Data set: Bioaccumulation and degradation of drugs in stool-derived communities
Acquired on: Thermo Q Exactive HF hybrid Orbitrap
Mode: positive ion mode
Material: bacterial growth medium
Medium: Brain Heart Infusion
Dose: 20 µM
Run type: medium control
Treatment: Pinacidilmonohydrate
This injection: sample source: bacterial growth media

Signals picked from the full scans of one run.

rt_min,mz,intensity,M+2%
2.72,337.1608,1.2e6,-
2.72,361.2084,1.1e6,-
2.72,421.2557,9.9e5,-
2.72,409.2194,8.4e5,-
2.72,297.1085,7.3e5,-
2.72,413.2028,7.2e5,-
2.72,260.1244,6.5e5,-
2.72,438.2347,5.5e5,-
2.72,182.9852,5.2e5,-
2.72,143.0817,5.1e5,-
2.72,290.1349,4.8e5,-
2.72,278.1238,3.3e5,-
2.73,430.2298,4.2e6,-
2.73,244.6471,2.2e6,-
2.73,134.0813,1.9e6,-
2.73,301.1506,1.8e6,-
2.73,488.2880,1.8e6,-
2.73,571.3088,1.7e6,-
2.73,95.0607,1.6e6,-
2.73,422.2134,1.5e6,-
2.73,359.1928,1.2e6,-
2.73,868.4050,1.1e6,-
2.73,284.1971,1.0e6,-
2.73,282.1814,6.9e5,-
2.73,152.0568,6.5e5,-
2.73,835.4175,5.7e5,-
2.73,609.2283,5.4e5,-
2.73,472.2045,4.3e5,-
2.73,382.1610,3.7e5,-
2.73,513.1996,3.5e5,-
2.74,390.1870,3.5e6,-
2.74,528.2664,2.5e6,-
2.74,110.0715,2.1e6,-
2.74,662.3259,1.8e6,-
2.74,362.1922,1.7e6,-
2.74,450.2562,1.5e6,-
2.74,416.2866,1.4e6,-
2.74,162.0762,1.4e6,-
2.74,345.1765,1.3e6,-
2.74,458.2248,1.1e6,-
2.74,559.3274,1.0e6,-
2.74,391.2347,9.3e5,-
2.74,471.2564,9.2e5,-
2.74,338.1350,8.3e5,-
2.74,387.1511,7.8e5,-
2.74,234.1239,5.7e5,-
2.74,269.1245,5.6e5,-
2.74,457.3218,5.4e5,-
2.74,239.1139,5.1e5,-
2.74,352.1984,5.0e5,-
2.74,354.2135,4.0e5,-
2.74,388.1956,3.3e5,-
2.74,357.1770,3.7e6,-
2.74,91.5521,2.4e6,-
2.74,212.1758,1.8e6,-
2.74,91.5540,1.6e6,-
2.74,251.1503,1.4e6,-
2.74,393.2498,1.1e6,-
2.74,516.2668,1.0e6,-
2.74,430.3026,8.1e5,-
2.74,193.1316,7.0e5,-
2.74,474.3283,6.5e5,-
2.74,288.1664,5.6e5,-
2.74,654.8634,5.2e5,-
2.74,223.1556,5.1e5,-
2.74,166.0607,4.6e5,-
2.74,567.2748,4.5e5,-
2.74,91.8030,4.0e5,-
2.74,224.1129,4.0e5,-
2.74,91.8048,3.5e5,-
2.75,359.2654,4.2e6,-
2.75,310.1399,3.3e6,-
2.75,157.0972,2.0e6,-
2.75,543.2773,1.7e6,-
2.75,263.1140,1.6e6,-
2.75,478.2302,1.6e6,-
2.75,595.3203,1.6e6,-
2.75,129.1024,1.4e6,-
2.75,316.1504,1.3e6,-
2.75,375.2391,1.1e6,-
2.75,218.1138,1.1e6,-
2.75,295.2494,1.1e6,-
2.75,328.1979,1.0e6,-
2.75,64.7019,9.3e5,-
2.75,275.1351,9.1e5,-
2.75,322.1434,8.5e5,-
2.75,515.2832,8.2e5,-
2.75,284.1220,8.2e5,-
2.75,562.2726,7.8e5,-
2.75,158.1177,7.6e5,-
2.75,386.2034,6.9e5,-
2.75,291.6658,5.5e5,-
2.75,227.1391,5.0e5,-
2.75,145.5788,4.3e5,-
2.75,240.1708,4.3e5,-
2.75,540.3177,4.1e5,-
2.75,393.2245,4.1e5,-
2.76,573.3144,2.2e6,-
2.76,231.1107,2.1e6,-
2.76,659.3363,1.2e6,-
2.76,179.1284,9.9e5,-
2.76,279.1452,7.3e5,-
2.76,674.3010,6.1e5,-
2.76,458.3089,5.9e5,-
2.76,326.1349,5.5e5,-
2.76,265.1297,5.4e5,-
2.76,638.4236,5.2e5,-
2.76,761.3819,4.5e5,-
2.76,363.1873,4.4e5,-
2.76,661.2860,4.1e5,-
2.76,358.2536,3.7e5,-
2.76,374.6887,4.1e6,-
2.76,336.2282,4.0e6,-
2.76,142.0976,3.9e6,-
2.76,345.2498,2.7e6,-
2.76,360.1500,2.5e6,-
2.76,422.2496,1.8e6,-
2.76,557.3661,1.5e6,-
2.76,287.1172,1.2e6,-
2.76,385.2559,7.1e5,-
2.76,125.0711,5.6e5,-
2.76,647.3245,5.4e5,-
2.76,601.3200,4.6e5,-
2.76,315.1554,4.0e5,-
2.76,144.0656,3.6e5,-
2.76,319.7157,3.3e5,-
2.77,149.0267,4.0e6,-
2.77,368.2298,2.9e6,-
2.77,253.0933,2.6e6,-
2.77,233.1497,2.2e6,-
2.77,653.3620,1.5e6,-
2.77,357.1882,1.4e6,-
2.77,188.0351,1.4e6,-
2.77,304.1615,1.4e6,-
2.77,722.3179,1.3e6,-
2.77,446.2245,1.3e6,-
2.77,687.3327,9.7e5,-
2.77,170.1653,9.1e5,-
2.77,499.2591,8.7e5,-
2.77,334.1439,7.3e5,-
2.77,718.3619,6.2e5,-
2.77,454.1934,6.1e5,-
2.77,404.7555,4.6e5,-
2.77,429.7312,3.7e5,-
2.78,376.1716,2.9e6,-
2.78,231.0977,2.3e6,-
2.78,364.1615,2.0e6,-
2.78,383.2039,2.0e6,-
2.78,274.0920,1.8e6,-
2.78,361.1982,1.3e6,-
2.78,502.2507,1.2e6,-
2.78,432.2084,8.9e5,-
2.78,303.1455,8.2e5,-
2.78,327.1663,7.5e5,-
2.78,253.1294,7.0e5,-
2.78,409.1822,5.6e5,-
2.78,129.1387,5.0e5,-
2.78,289.1399,4.3e5,-
2.78,214.1185,3.5e5,-
2.78,230.1862,3.8e6,-
2.78,340.1980,3.6e6,-
2.78,524.2114,1.2e6,-
2.78,423.2599,1.1e6,-
2.78,433.1928,7.9e5,-
2.78,502.2163,5.9e5,-
2.78,623.3158,5.8e5,-
2.78,574.1289,4.4e5,-
2.79,259.1073,4.2e6,-
2.79,184.0734,3.2e6,-
2.79,656.3806,2.7e6,-
2.79,263.1063,2.5e6,-
2.79,389.2032,2.5e6,-
2.79,519.2293,2.3e6,-
2.79,545.3080,2.1e6,-
2.79,198.1237,1.6e6,-
2.79,328.6935,1.3e6,-
2.79,64.7776,1.2e6,-
2.79,612.3011,1.1e6,-
2.79,296.0656,1.0e6,-
2.79,265.0851,9.9e5,-
2.79,333.1656,8.7e5,-
2.79,467.2618,7.1e5,-
2.79,604.2975,5.0e5,-
2.79,101.0713,3.3e5,-
2.80,125.0002,2.4e6,-
2.80,477.2197,1.6e6,-
2.80,83.0608,1.6e6,-
2.80,608.2958,9.0e5,-
2.80,64.7787,8.4e5,-
2.80,573.2882,8.0e5,-
2.80,316.1628,6.4e5,-
2.80,780.4979,5.9e5,-
2.80,136.0619,4.6e5,-
2.80,109.0690,3.4e6,-
2.80,252.1709,2.1e6,-
2.80,329.1821,2.0e6,-
2.80,110.0716,1.4e6,-
2.80,650.3668,1.2e6,-
2.80,289.1507,1.1e6,-
2.80,292.1502,1.1e6,-
2.80,239.1391,1.0e6,-
2.80,440.2255,8.8e5,-
2.80,226.1550,8.0e5,-
2.80,598.3919,7.4e5,-
2.80,423.2350,6.9e5,-
2.80,424.2195,5.9e5,-
2.80,303.1549,4.8e5,-
2.81,437.2508,3.3e6,-
2.81,333.1921,2.9e6,-
2.81,431.2135,2.1e6,-
2.81,588.2986,1.7e6,-
2.81,325.0430,1.6e6,-
2.81,274.1397,1.6e6,-
2.81,227.1028,1.4e6,-
2.81,61.0317,1.0e6,-
2.81,245.1262,1.0e6,-
2.81,606.2617,9.2e5,-
2.81,415.2267,9.2e5,-
2.81,61.0326,8.6e5,-
2.81,488.3077,7.0e5,-
2.81,342.0701,6.9e5,-
2.81,98.0240,5.7e5,-
2.81,430.2775,5.3e5,-
2.81,72.0511,5.3e5,-
2.81,442.2776,5.3e5,-
2.81,213.0160,5.1e5,-
2.81,456.2934,4.4e5,-
2.81,362.1558,3.0e6,-
2.81,319.1402,2.7e6,-
2.81,398.2038,1.8e6,-
2.81,192.0866,1.3e6,-
2.81,134.0579,1.0e6,-
2.81,408.1976,9.6e5,-
2.81,299.1005,8.0e5,-
2.81,239.1503,7.7e5,-
2.81,660.3200,7.4e5,-
2.81,504.2300,7.4e5,-
2.81,63.2034,6.4e5,-
2.81,150.0760,6.3e5,-
2.81,72.0499,6.2e5,-
2.81,486.2342,6.2e5,-
2.81,264.1080,4.9e5,-
2.81,142.2072,4.4e5,-
2.82,385.1289,3.5e6,-
2.82,428.2867,1.9e6,-
2.82,302.1348,1.8e6,-
2.82,199.0826,1.7e6,-
2.82,453.2457,1.7e6,-
2.82,149.0576,1.5e6,-
2.82,248.1241,1.4e6,-
2.82,436.2402,1.3e6,-
2.82,155.0427,1.1e6,-
2.82,370.2086,9.8e5,-
2.82,387.1989,9.4e5,-
2.82,531.2774,9.2e5,-
2.82,65.0485,8.6e5,-
2.82,74.0242,8.3e5,-
2.82,70.0293,7.5e5,-
2.82,346.1611,7.2e5,-
2.82,171.0764,6.9e5,-
2.82,377.2211,6.7e5,-
2.82,65.0495,6.3e5,-
2.82,457.2406,5.6e5,-
2.82,261.1939,5.6e5,-
2.82,85.0288,5.0e5,-
2.82,483.2567,4.9e5,-
2.82,488.2535,4.9e5,-
2.83,359.2402,3.9e6,-
2.83,389.2507,3.4e6,-
2.83,151.0793,2.7e6,-
2.83,201.0870,2.7e6,-
2.83,678.3208,2.3e6,-
2.83,620.2769,2.2e6,-
2.83,275.1251,2.0e6,-
2.83,343.1726,1.8e6,-
2.83,118.0654,1.7e6,-
2.83,402.2714,1.5e6,-
2.83,393.2247,1.2e6,-
2.83,419.1772,1.1e6,-
2.83,189.0870,1.1e6,-
2.83,131.0340,1.1e6,-
2.83,599.8565,1.0e6,-
2.83,509.2718,9.9e5,-
2.83,551.2929,8.7e5,-
2.83,391.1823,7.3e5,-
2.83,365.2184,6.8e5,-
2.83,417.1984,6.7e5,-
2.83,460.3133,6.5e5,-
2.83,478.2687,5.6e5,-
2.83,446.2980,5.2e5,-
2.83,388.2192,5.1e5,-
2.83,442.3026,3.8e5,-
2.83,126.0551,3.7e5,-
2.83,301.1507,3.1e6,-
2.83,238.1550,3.0e6,-
2.83,282.1184,2.8e6,-
2.83,566.2935,2.2e6,-
2.83,283.6503,1.9e6,-
2.83,373.2558,1.5e6,-
2.83,333.1769,1.0e6,-
2.83,218.1863,1.0e6,-
2.83,332.2378,9.8e5,-
2.83,228.1707,7.2e5,-
2.83,371.2403,7.1e5,-
2.83,186.1238,7.0e5,-
2.83,113.0712,3.5e5,-
2.84,203.1392,4.0e6,-
2.84,204.0980,2.9e6,-
2.84,131.1292,2.0e6,-
2.84,364.1537,1.8e6,-
2.84,415.1936,1.6e6,-
2.84,212.1394,1.5e6,-
2.84,379.2089,1.5e6,-
2.84,198.0526,1.4e6,-
2.84,447.2273,1.3e6,-
2.84,408.2341,1.2e6,-
2.84,359.1923,1.1e6,-
2.84,354.2135,1.1e6,-
2.84,312.1664,7.8e5,-
2.84,232.1194,6.4e5,-
2.84,254.1501,6.3e5,-
2.84,171.1492,6.1e5,-
2.84,99.3035,5.4e5,-
2.84,418.1929,4.3e5,-
2.84,287.1717,3.6e5,-
2.85,326.1824,4.2e6,-
2.85,170.0925,3.9e6,-
2.85,458.2243,2.1e6,-
2.85,164.1288,5.9e5,-
2.85,458.2973,5.8e5,-
2.85,757.3746,5.2e5,-
2.85,272.1970,4.9e5,-
2.85,451.2300,4.9e5,-
2.85,189.1234,4.2e5,-
2.85,529.2740,3.7e5,-
2.85,99.3054,3.5e5,-
2.85,62.0606,3.5e5,-
2.85,644.3074,4.5e6,9
2.85,454.3026,3.4e6,-
2.85,341.2184,3.3e6,-
2.85,723.3647,3.1e6,-
2.85,274.2125,3.1e6,-
2.85,713.4192,2.5e6,-
2.85,463.2038,2.3e6,-
2.85,227.6548,2.0e6,-
2.85,403.2302,2.0e6,-
2.85,315.1662,1.9e6,-
2.85,213.1710,1.6e6,-
2.85,511.2505,1.6e6,-
2.85,278.1349,1.5e6,-
2.85,388.2556,1.4e6,-
2.85,211.1078,1.4e6,-
2.85,519.2931,1.4e6,-
2.85,343.2343,1.4e6,-
2.85,679.6846,1.1e6,-
2.85,444.2816,1.1e6,-
2.85,319.1501,1.1e6,-
2.85,428.2139,1.1e6,-
2.85,131.3328,8.1e5,-
2.85,649.8640,8.0e5,-
2.85,374.2036,7.9e5,-
2.85,533.2679,7.5e5,-
2.85,372.1881,6.9e5,-
2.85,157.1336,6.8e5,-
2.85,385.2200,6.7e5,-
2.85,434.2248,6.5e5,-
2.85,460.2339,6.5e5,-
2.85,427.2303,6.3e5,-
2.85,264.1689,6.2e5,-
2.85,251.6529,6.1e5,-
2.85,131.3358,5.0e5,-
2.85,558.2885,4.6e5,-
2.85,89.0601,4.2e5,-
2.85,468.2933,3.4e5,-
2.86,334.1609,4.6e6,-
2.86,252.1079,3.5e6,-
2.86,387.1875,1.9e6,-
2.86,348.0705,1.8e6,-
2.86,443.2182,1.8e6,-
2.86,502.2988,1.4e6,-
2.86,450.2570,1.4e6,-
2.86,351.2030,1.2e6,-
2.86,507.2688,8.2e5,-
2.86,287.1172,6.7e5,-
2.86,596.3765,5.7e5,-
2.86,409.2444,5.5e5,-
2.86,268.1656,5.0e5,-
2.86,488.2838,4.8e5,-
2.86,260.1609,4.4e5,-
2.86,332.1456,4.2e5,-
2.86,452.2508,3.8e5,-
2.86,377.1979,3.7e5,-
2.86,680.6855,3.3e5,-
2.87,442.7478,2.1e6,-
2.87,428.2618,2.0e6,-
2.87,234.0973,1.8e6,-
2.87,365.1056,1.2e6,-
2.87,288.2279,1.0e6,-
2.87,358.1720,9.5e5,-
2.87,409.2203,8.6e5,-
